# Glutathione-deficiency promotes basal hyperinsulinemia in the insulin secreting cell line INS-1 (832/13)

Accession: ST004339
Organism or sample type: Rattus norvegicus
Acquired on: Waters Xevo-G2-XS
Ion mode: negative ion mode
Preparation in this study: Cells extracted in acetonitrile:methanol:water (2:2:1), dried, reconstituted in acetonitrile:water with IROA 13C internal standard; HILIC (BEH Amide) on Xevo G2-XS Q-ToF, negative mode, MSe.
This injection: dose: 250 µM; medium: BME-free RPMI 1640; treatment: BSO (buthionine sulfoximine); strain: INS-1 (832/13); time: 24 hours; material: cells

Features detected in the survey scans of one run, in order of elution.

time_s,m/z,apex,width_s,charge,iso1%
471,374.156,5.2e3,3,-,-
471,662.309,3.3e4,2,1,8
471,662.057,2.4e4,2,2,105
471,156.077,2.3e4,4,1,7
471,662.809,1.3e4,2,-,-
471,1067.534,8.4e3,3,-,-
471,843.401,8.2e3,2,-,-
471,1067.410,7.9e3,2,2,77
471,1129.545,6.0e3,3,-,-
471,179.123,5.8e3,4,-,-
471,369.197,5.6e3,3,-,-
471,812.711,5.4e3,2,3,134
471,1068.037,5.3e3,2,-,-
471,890.741,5.2e3,2,-,-
471,948.701,5.2e3,2,3,101
472,1129.216,6.0e3,2,1,38
472,948.807,5.3e3,3,-,-
472,302.371,7.0e4,3,1,16
472,447.940,6.9e4,3,1,10
472,128.034,6.0e4,2,-,-
472,1138.890,5.5e4,2,3,202
472,196.061,5.0e4,2,-,-
472,445.940,4.7e4,3,-,-
472,444.941,4.2e4,3,-,-
472,320.387,3.8e4,2,-,-
472,342.043,3.1e4,2,1,12
472,853.918,1.9e4,3,2,163
472,240.330,1.8e4,2,-,-
472,172.060,1.2e4,2,-,-
472,683.130,8.7e3,2,-,-
472,404.064,8.6e3,2,1,24
472,380.030,7.2e3,2,-,-
472,362.018,6.4e3,2,-,-
472,854.166,3.2e4,2,2,59
472,446.942,2.9e4,3,-,-
472,1073.004,2.6e4,2,2,124
472,443.940,2.3e4,3,-,-
472,327.051,1.7e4,4,-,-
472,714.998,1.3e4,2,3,94
472,683.332,7.9e3,2,-,-
472,683.531,6.0e3,2,-,-
473,568.259,1.6e4,2,1,10
473,568.008,1.3e4,2,2,80
473,338.046,8.7e3,3,-,-
473,521.983,4.5e4,3,1,11
474,593.523,5.2e4,2,-,-
474,593.270,3.9e4,2,2,90
474,594.023,1.5e4,2,-,-
474,1187.907,1.1e4,2,2,125
474,1198.551,9.8e3,2,2,113
474,477.189,6.4e3,2,-,-
474,1076.550,1.1e4,2,3,158
474,442.552,3.2e4,2,2,51
474,465.981,2.8e4,2,1,9
474,1032.969,6.4e3,2,2,98
474,494.970,6.3e3,2,-,-
474,453.040,5.2e3,2,-,-
474,885.115,5.0e4,2,1,24
474,422.086,2.5e4,2,-,-
474,273.002,6.0e3,2,-,-
475,1154.032,1.8e4,2,2,120
475,387.045,1.7e4,14,-,-
475,769.016,6.6e3,2,3,116
475,502.988,7.5e4,4,-,-
475,400.956,1.6e4,4,-,-
475,520.012,1.0e4,5,-,-
475,418.030,9.2e3,2,1,15
475,856.191,6.1e3,2,1,46
475,679.044,5.8e3,3,-,-
475,484.383,7.3e4,2,-,-
475,484.557,6.9e4,2,-,-
475,504.948,6.0e4,3,-,-
475,542.927,4.2e4,2,1,13
475,313.924,3.7e4,2,-,-
475,403.198,2.2e4,2,-,-
475,564.951,1.9e4,3,1,31
475,575.982,1.4e4,2,-,-
475,251.961,1.3e4,3,2,24
475,566.959,1.1e4,2,1,17
475,480.974,1.0e4,3,-,-
475,493.944,8.8e3,2,-,-
475,134.046,8.8e3,4,-,-
475,441.033,7.7e3,3,-,-
475,340.839,6.7e3,2,-,-
475,869.098,6.6e3,2,3,136
475,966.938,5.8e3,2,-,-
476,256.903,6.7e4,3,-,-
476,158.924,6.1e4,3,-,-
476,811.703,4.6e4,2,3,127
476,520.998,3.3e4,3,-,-
476,272.958,1.2e4,1,-,-
476,418.026,7.4e3,2,-,-
476,634.036,1.9e4,2,1,7
476,633.787,1.6e4,2,2,92
476,96.964,9.0e3,2,-,-
476,847.054,9.0e3,2,-,-
476,634.537,7.3e3,2,-,-
476,805.369,6.4e3,2,3,121
476,608.771,5.3e3,2,2,41
476,618.095,5.8e3,3,-,-
